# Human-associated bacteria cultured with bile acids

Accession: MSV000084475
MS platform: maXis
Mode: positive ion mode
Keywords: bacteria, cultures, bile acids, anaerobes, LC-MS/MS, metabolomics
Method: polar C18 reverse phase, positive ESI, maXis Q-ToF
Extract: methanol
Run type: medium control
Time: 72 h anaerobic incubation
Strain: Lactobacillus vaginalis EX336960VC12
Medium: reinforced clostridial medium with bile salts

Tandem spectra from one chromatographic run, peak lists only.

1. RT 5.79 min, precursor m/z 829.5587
mass/charge	Intensity %
357.2761	3
415.2784	10
437.1898	20
437.2598	100
438.1971	4
438.2641	26
439.2711	5
455.2722	4
627.3881	5
829.5648	7

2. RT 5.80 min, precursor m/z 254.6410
mass/charge	Intensity %
81.0504	26
83.0654	18
93.0494	28
109.0849	13
119.0681	14
147.1044	13
150.0501	16
157.0546	22
168.0688	21
171.0689	15
178.0797	17
188.0894	13
198.1010	21
207.1080	30
215.0474	13
216.1110	28
225.1220	100
234.1264	46

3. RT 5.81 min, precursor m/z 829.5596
mass/charge	Intensity %
357.2729	2
415.2776	11
416.2835	6
433.2899	3
437.1894	36
437.2585	100
438.1921	8
438.2610	26
439.2668	3
829.5564	8

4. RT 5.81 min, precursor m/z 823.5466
mass/charge	Intensity %
357.2784	8
415.2735	16
429.1992	7
431.2455	38
433.2963	7
437.1862	24
437.2590	67
437.4265	8
449.2534	52
450.2631	9
467.2637	24
468.2768	11
591.8765	13
609.3929	8
618.3834	11
627.8859	17
628.4028	10
823.5448	100

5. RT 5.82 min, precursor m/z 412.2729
mass/charge	Intensity %
81.0499	5
119.0682	9
121.0866	5
133.0870	6
135.1016	6
147.1003	6
149.1187	8
161.1185	10
175.1343	11
217.1856	5
221.1427	9
249.1741	5
263.1857	5
275.1902	7
357.2728	100
358.2746	34
359.2831	4
395.2249	10

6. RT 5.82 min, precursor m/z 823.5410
mass/charge	Intensity %
140.0470	6
311.2630	6
357.2699	12
415.2810	21
416.2805	8
431.2529	29
432.2566	15
437.1837	30
437.2602	56
438.2665	5
439.2796	10
449.2522	41
467.2702	19
610.3838	8
627.4054	14
627.8997	11
679.3636	6
823.5446	100

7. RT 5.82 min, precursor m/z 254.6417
mass/charge	Intensity %
81.0525	14
93.0498	20
105.0536	13
107.0684	13
119.0695	20
121.0825	23
125.0267	15
130.0280	20
145.0893	13
162.0665	14
170.0646	22
177.0716	18
197.0872	16
204.1002	14
207.1047	15
216.1169	37
225.1210	100
234.1272	34

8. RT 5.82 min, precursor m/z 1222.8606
mass/charge	Intensity %
415.2781	2
437.2595	51
438.2636	17
824.5493	3
825.5533	3
826.5474	3
827.5250	4
829.5591	100
830.5641	48
831.5672	14
832.5735	2

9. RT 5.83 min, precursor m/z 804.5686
mass/charge	Intensity %
357.2735	3
415.2776	100
416.2811	19
417.2831	3
433.2892	17
434.2904	3
608.4196	3
608.9227	2

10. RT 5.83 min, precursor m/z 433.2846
mass/charge	Intensity %
95.0656	6
107.0676	6
149.1165	6
161.1161	7
195.1215	7
221.1371	6
235.1600	7
247.1572	6
261.1734	9
263.1895	8
339.2615	8
357.2738	62
358.2730	21
395.2183	25
396.2233	13
413.2294	55
414.2358	17
431.2433	100

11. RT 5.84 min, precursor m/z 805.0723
mass/charge	Intensity %
357.2744	4
415.2773	100
416.2806	23
417.2842	2
433.2891	15
434.2908	3
608.4185	3

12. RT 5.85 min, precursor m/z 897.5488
mass/charge	Intensity %
136.1222	5
357.2641	6
437.2655	10
439.3067	6
458.2283	5
479.2532	5
505.2632	6
513.2590	5
606.8817	6
616.2579	6
628.3992	6
647.1854	6
739.9493	5
781.3684	5
851.5383	100
852.5458	40
853.5633	8
881.4675	6

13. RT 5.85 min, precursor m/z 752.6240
mass/charge	Intensity %
195.1364	7
248.2053	6
340.8712	4
357.1440	4
357.2826	6
359.1209	6
360.3156	34
361.3255	19
363.2101	6
365.1624	5
415.2780	100
416.2795	30
433.2872	13
441.7502	6
479.2463	5
531.3266	6
654.3969	5
749.5077	4

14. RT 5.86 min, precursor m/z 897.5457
mass/charge	Intensity %
101.0527	6
169.0829	10
356.2385	9
357.2757	6
432.2392	6
437.2634	11
438.2616	8
500.2617	6
508.2911	7
524.7754	7
610.1634	6
620.2007	7
835.5898	7
846.5528	9
851.5411	100
852.5505	50
853.5715	11
854.6016	7

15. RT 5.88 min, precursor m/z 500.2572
mass/charge	Intensity %
90.9554	22
95.0680	9
107.9482	19
121.0463	8
147.1042	9
158.9577	15
170.0616	10
195.1183	9
241.1468	9
298.9117	9
330.1083	13
357.2764	10
384.0790	13
421.1578	12
437.2633	100
438.2652	37
439.2577	10
455.2626	9

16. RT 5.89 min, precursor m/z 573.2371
mass/charge	Intensity %
171.0871	5
179.0595	8
297.2384	5
325.9593	4
357.2634	7
376.7847	8
399.2296	5
415.2919	7
428.3951	6
431.2541	8
437.2593	100
438.2665	10
449.2535	11
454.8842	5
460.7711	6
467.2141	6
470.2329	4
506.2479	8

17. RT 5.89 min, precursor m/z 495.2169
mass/charge	Intensity %
107.9470	9
181.0004	8
218.8609	9
219.0530	8
226.9317	9
398.2427	9
405.1544	9
413.2176	8
416.1602	11
431.2372	12
433.2612	18
437.2594	100
438.2692	20
439.2183	11
441.7938	11
449.7285	10
468.2606	10
493.2815	9

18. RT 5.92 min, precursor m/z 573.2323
mass/charge	Intensity %
100.0593	8
146.9492	8
146.9906	12
236.9143	8
331.0803	13
366.8817	10
368.8808	8
419.2556	10
435.2841	8
437.1653	10
437.2574	100
438.2687	27
467.2722	8
468.2603	14
493.1904	10
497.3135	9
505.2539	18
545.1725	9

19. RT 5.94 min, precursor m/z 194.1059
mass/charge	Intensity %
95.0339	7
97.9718	8
105.0511	7
106.0475	11
107.0318	64
108.0390	15
114.9335	7
121.0583	6
135.0271	100
136.0312	4
137.0370	13
148.0903	6

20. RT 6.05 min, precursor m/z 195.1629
mass/charge	Intensity %
77.0174	16
84.9391	7
87.9991	10
91.0355	17
96.0199	8
98.0419	14
107.0319	100
108.0359	9
109.0479	9
111.0816	12
129.9902	11
135.0285	92
135.0510	9
136.0270	9
139.0968	13
148.0965	9
158.0521	8
170.9610	7

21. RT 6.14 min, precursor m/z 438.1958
mass/charge	Intensity %
95.0664	33
128.9380	23
133.0841	24
175.0235	31
180.0728	33
220.8931	26
236.9151	33
290.2489	17
303.1141	19
364.1573	29
371.1551	14
391.1415	25
392.2852	21
435.1671	17
438.1901	100

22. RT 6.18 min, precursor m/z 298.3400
mass/charge	Intensity %
111.0288	9
119.0697	10
120.0656	6
139.0999	6
149.1144	5
186.2108	4
219.8946	6
260.0069	7
266.9922	5
276.9275	5
282.2674	5
298.3380	100

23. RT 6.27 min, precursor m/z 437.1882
mass/charge	Intensity %
80.9290	9
106.9366	9
125.0853	13
128.9345	15
140.9453	8
153.0323	8
179.0524	9
185.8781	7
219.0931	8
255.0572	7
279.1789	7
303.1144	8
334.8916	6
341.3187	6
373.2223	6
377.2313	9
435.2390	11
437.1877	100

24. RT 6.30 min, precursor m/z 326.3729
mass/charge	Intensity %
149.0126	2
186.2081	22
187.2099	4
201.0597	2
216.9499	2
220.9221	2
310.3000	3
311.3113	1
324.1398	2
326.3723	100

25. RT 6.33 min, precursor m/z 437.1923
mass/charge	Intensity %
110.9734	10
128.9373	7
167.0765	5
184.8776	9
186.8699	6
197.0583	7
225.0979	7
239.0726	8
252.8647	6
303.1154	6
318.9678	6
320.1622	10
321.0784	6
359.2521	9
394.1598	8
411.2596	9
437.1885	100

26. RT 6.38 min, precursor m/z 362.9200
mass/charge	Intensity %
90.9575	100
96.9750	9
112.0661	9
158.9466	12
167.0003	8
184.8819	8
193.0711	7
226.9378	6
251.0802	8
306.2031	7
360.3465	7
361.2281	14

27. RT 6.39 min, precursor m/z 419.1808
mass/charge	Intensity %
82.9231	7
83.0407	10
120.9554	13
157.0708	13
158.9532	6
184.1504	7
203.0286	13
207.0850	12
235.0882	11
285.0944	8
349.1518	6
419.1777	100

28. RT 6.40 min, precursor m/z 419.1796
mass/charge	Intensity %
80.9259	11
82.9232	3
90.9557	5
120.0740	10
146.9685	6
148.0186	6
149.0084	5
151.0947	6
161.0738	7
213.1508	5
242.0779	5
315.1139	4
360.2557	6
375.2147	6
394.3000	6
402.3109	5
416.2784	5
419.1794	100

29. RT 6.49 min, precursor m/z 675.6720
mass/charge	Intensity %
95.0680	8
125.1143	9
137.1208	11
177.0264	9
200.9391	100
222.2117	9
226.9426	14
242.9279	8
280.9670	9
303.2956	11
336.9186	32
337.1069	13
337.2271	11
378.9090	9
402.9632	9
404.9100	17
491.3381	9
582.8251	9

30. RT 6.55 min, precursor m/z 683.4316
mass/charge	Intensity %
158.9455	9
200.9464	8
218.9366	10
226.9399	9
265.0903	9
291.1600	9
311.2928	9
326.0445	7
394.8581	8
410.8765	8
520.2425	9
556.8815	11
598.3496	9
654.3489	7
660.7570	11
679.4575	7
679.5225	8
683.4381	100

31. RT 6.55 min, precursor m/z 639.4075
mass/charge	Intensity %
140.9608	10
159.9553	9
200.9382	47
204.9778	9
226.1834	11
226.9408	19
263.1429	15
270.1995	15
296.8577	10
307.2149	9
308.8988	10
315.1837	10
330.2005	11
608.3555	17
636.4215	11
636.9266	13
637.7711	11
639.4089	100

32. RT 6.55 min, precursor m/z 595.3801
mass/charge	Intensity %
104.0516	7
128.9373	14
140.0562	9
202.8848	10
252.8626	27
258.9504	8
271.0663	8
279.1634	9
310.9318	9
312.1312	7
320.8504	8
321.8598	9
389.0117	7
408.8392	11
456.8283	8
509.2906	10
592.6977	8
595.3794	100

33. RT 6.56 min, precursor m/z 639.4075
mass/charge	Intensity %
90.9576	11
180.9826	7
188.0545	7
200.9397	11
284.2569	5
286.9802	6
301.1712	6
311.2873	6
343.1244	6
365.8570	7
377.2288	6
391.1624	6
394.8814	6
510.8837	6
553.2930	6
634.7642	6
637.4315	6
639.4080	100

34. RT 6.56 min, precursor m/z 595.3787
mass/charge	Intensity %
90.9558	11
128.9359	7
132.9735	7
135.0965	8
158.9489	8
184.8759	40
193.0704	8
200.9391	27
252.8655	30
300.9273	9
312.3145	18
320.8518	8
325.1642	7
355.3281	10
392.8796	12
481.1767	8
593.3926	9
595.3781	100

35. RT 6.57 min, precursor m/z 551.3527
mass/charge	Intensity %
79.0333	11
154.9557	6
155.0912	9
209.0629	6
216.9330	7
252.3143	8
296.1860	7
311.2862	6
345.2272	8
389.2438	7
409.1885	6
417.1822	6
437.2627	10
548.4009	9
549.2689	5
549.3342	6
551.3567	100

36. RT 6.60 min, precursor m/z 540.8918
mass/charge	Intensity %
90.9594	6
91.0379	7
122.9305	5
132.9503	6
158.9467	5
159.1076	10
200.9391	100
226.0650	6
250.9001	5
254.1979	5
256.2569	12
268.9193	7
270.2843	7
276.8466	5
294.8541	5
299.2162	5
311.2876	14
537.5113	5

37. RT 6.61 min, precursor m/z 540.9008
mass/charge	Intensity %
88.0548	6
99.0257	6
106.9488	10
155.9487	5
158.9502	8
200.9404	100
201.9455	5
209.0627	5
226.8655	7
226.9318	12
244.8343	5
256.2525	7
277.2070	5
285.3041	7
311.2878	11
336.9196	13
473.2732	5
484.1989	5

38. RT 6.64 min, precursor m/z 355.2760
mass/charge	Intensity %
78.9659	10
97.0277	16
101.0227	14
114.9891	10
115.0398	10
119.0668	9
129.0580	13
133.0507	10
147.1052	10
149.0769	11
166.0645	15
210.1405	10
215.1757	12
216.1676	10
279.1087	10
299.2484	9
330.1932	10
355.2755	100

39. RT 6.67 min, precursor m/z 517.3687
mass/charge	Intensity %
88.9867	6
128.9353	6
158.9467	7
164.9104	6
179.0558	6
184.9673	7
237.1411	8
242.8325	7
244.8303	8
257.2608	7
261.1153	9
279.8477	7
285.2566	8
290.8763	7
316.1716	6
429.2188	10
515.5426	6
517.3702	100

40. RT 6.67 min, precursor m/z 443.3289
mass/charge	Intensity %
104.9766	7
128.9412	8
183.1358	11
184.8749	6
202.8860	11
212.1506	7
213.0441	7
262.8600	8
331.1073	8
339.1091	10
397.2942	9
440.4762	6
443.3254	100

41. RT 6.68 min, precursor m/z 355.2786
mass/charge	Intensity %
90.9573	9
101.0216	7
109.0828	11
115.0390	14
119.0349	12
121.0835	7
131.0225	8
141.0719	8
142.0649	7
158.9451	8
163.0997	8
163.1290	7
184.8768	8
210.0667	8
217.0352	8
253.1140	9
340.2416	7
355.2761	100

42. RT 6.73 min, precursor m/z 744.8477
mass/charge	Intensity %
83.0391	7
90.9602	18
138.0493	8
152.0485	8
158.9499	7
162.0042	7
200.9405	100
217.9108	8
226.9407	26
254.9459	7
336.8503	12
336.9178	64
404.8309	11
404.9112	29
472.9114	9
496.9320	9
699.1753	7
741.0878	8

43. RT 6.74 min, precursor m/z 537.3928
mass/charge	Intensity %
88.0558	10
128.9379	21
162.9269	12
200.9395	100
225.8724	8
237.1710	9
256.2528	38
257.2600	14
272.2530	10
283.2519	23
284.2863	10
308.8336	13
311.2851	36
336.9239	8
403.1827	8
462.3842	9
535.3808	9
537.3906	8

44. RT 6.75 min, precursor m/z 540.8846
mass/charge	Intensity %
90.9569	5
184.8740	6
200.9410	100
217.1091	4
250.1670	4
252.8631	4
256.2560	4
257.2562	5
264.2637	4
284.2839	13
286.3055	6
300.3054	4
311.2877	21
315.2991	4
317.0101	4
404.9156	4
494.4388	4
537.3991	7

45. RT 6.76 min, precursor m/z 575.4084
mass/charge	Intensity %
106.9497	71
128.9405	46
140.9420	54
158.9340	41
184.8766	72
188.9996	49
200.9385	100
203.1273	41
225.0617	54
270.2295	46
347.7835	48
355.0057	41
357.1269	48
362.9223	49
489.2873	46
572.3404	53
573.3390	41
573.4984	57

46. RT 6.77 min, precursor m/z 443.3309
mass/charge	Intensity %
128.9411	23
143.0660	12
175.0210	10
184.8759	12
226.9398	9
231.9862	13
262.8570	15
279.3167	15
304.7232	14
308.1504	10
313.0995	13
335.1267	8
373.2633	14
376.3172	12
383.2327	10
427.2949	9
441.2985	10
443.3305	100

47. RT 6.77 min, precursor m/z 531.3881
mass/charge	Intensity %
90.9573	11
123.0274	11
155.0222	8
159.9807	7
200.9344	27
226.9469	8
227.9404	8
250.1602	7
256.2539	10
258.9464	10
260.8875	7
276.0366	7
283.2544	10
347.7841	13
413.0034	8
518.3683	6
529.5323	7
531.3908	100

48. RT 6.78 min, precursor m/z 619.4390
mass/charge	Intensity %
96.0618	11
167.0051	13
167.9276	15
200.9467	18
216.9355	12
241.9305	17
279.1100	11
350.8409	12
403.2521	12
475.9962	33
477.9843	20
490.0837	13
540.0087	33
553.2500	12
557.1516	21
558.0182	16
616.1941	11
619.4349	100

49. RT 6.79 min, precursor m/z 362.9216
mass/charge	Intensity %
83.0411	6
90.9562	100
96.0715	7
158.9482	38
165.0261	6
224.8728	8
226.9426	36
249.0988	6
251.0300	6
343.1825	4
361.0604	7
361.2181	8

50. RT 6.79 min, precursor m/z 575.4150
mass/charge	Intensity %
128.9326	8
145.0064	6
166.1160	9
190.9282	8
195.9788	6
226.9341	12
253.8579	7
285.2549	6
326.8433	10
350.9516	8
373.1823	7
437.1888	15
437.2566	10
470.2857	6
509.2764	7
573.4316	13
573.4932	14
575.4129	100

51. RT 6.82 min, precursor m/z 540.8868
mass/charge	Intensity %
121.0867	4
125.0811	4
158.9545	4
200.9414	100
201.9432	5
226.9360	6
256.2559	28
257.2550	5
271.2405	4
274.2737	6
283.2550	8
284.2891	9
285.2913	5
310.8447	5
311.2852	12
312.2874	5
522.4134	4
537.3922	5

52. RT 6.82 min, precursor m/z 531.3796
mass/charge	Intensity %
84.0432	5
90.9595	6
95.0631	5
200.9404	19
226.9468	5
246.0374	7
249.0999	7
256.2567	10
283.2554	66
284.2596	14
302.8402	6
336.9046	5
350.7773	4
369.2573	5
488.2932	4
528.5003	7
529.2138	5
531.3826	100

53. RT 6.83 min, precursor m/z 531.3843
mass/charge	Intensity %
90.9576	14
158.9478	7
190.9979	5
200.9404	6
206.1474	4
226.9433	5
271.1551	6
273.0962	4
283.2530	31
284.2629	5
311.2900	8
313.3128	6
371.1187	4
395.2142	4
469.4021	4
475.1859	4
529.3570	4
531.3866	100

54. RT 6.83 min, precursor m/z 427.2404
mass/charge	Intensity %
90.9583	100
111.0984	10
121.0868	9
135.0975	9
158.9486	68
167.0941	11
184.8745	9
186.8765	8
226.9414	17
235.1945	8
284.2807	9
301.1381	8
315.1106	11
351.2306	9
357.1400	14
358.2419	9
371.1517	8
427.2435	22

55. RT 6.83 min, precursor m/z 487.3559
mass/charge	Intensity %
90.9576	13
128.9393	16
149.0033	11
158.9531	9
200.9419	7
202.2045	11
217.1230	9
226.9513	12
240.9013	8
282.8057	12
283.2502	11
284.2478	8
287.1574	10
300.8391	8
315.8555	7
357.1487	8
485.1054	12
487.3528	100

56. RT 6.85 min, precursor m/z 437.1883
mass/charge	Intensity %
147.0997	8
151.1383	7
158.9542	7
159.9534	8
179.0985	7
184.8763	41
185.8786	9
201.1555	6
219.1675	9
233.0677	6
252.8615	12
346.7607	6
357.3097	7
372.1660	7
394.3613	7
403.3276	7
435.2242	7
437.1947	100

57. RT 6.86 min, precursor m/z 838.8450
mass/charge	Intensity %
90.9570	14
158.1096	5
158.9494	11
184.8744	4
200.9393	9
226.9396	100
294.9343	9
336.9188	6
342.9822	5
362.9160	39
377.2418	8
404.9113	7
430.9075	20
431.9113	9
484.8808	5
498.8946	7
572.8358	6
613.1842	4

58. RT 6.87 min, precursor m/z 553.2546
mass/charge	Intensity %
81.0482	2
128.9381	2
191.0589	2
215.1304	2
286.3061	2
298.3572	3
320.8550	2
323.0594	3
323.1395	2
419.1875	5
420.1792	2
421.1729	2
484.9673	2
550.2021	3
550.6286	23
551.2659	2
551.6294	10
553.2538	100

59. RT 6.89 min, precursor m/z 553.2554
mass/charge	Intensity %
90.9570	2
119.0679	2
123.0262	2
140.0582	2
156.9805	2
158.9489	2
184.8752	2
253.8730	2
270.2025	2
298.3382	2
311.2880	2
353.2632	2
405.1621	2
419.1796	15
550.6253	18
551.3613	2
551.6262	8
553.2547	100

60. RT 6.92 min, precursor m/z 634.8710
mass/charge	Intensity %
90.9582	6
123.0286	3
158.9504	24
226.9398	100
227.9441	5
233.0648	6
291.8940	3
311.2832	3
362.9172	10
430.8437	6
430.9185	7
453.7461	3
456.2213	3
524.8221	3
570.8651	4
574.3034	3
580.4695	3
631.4215	3
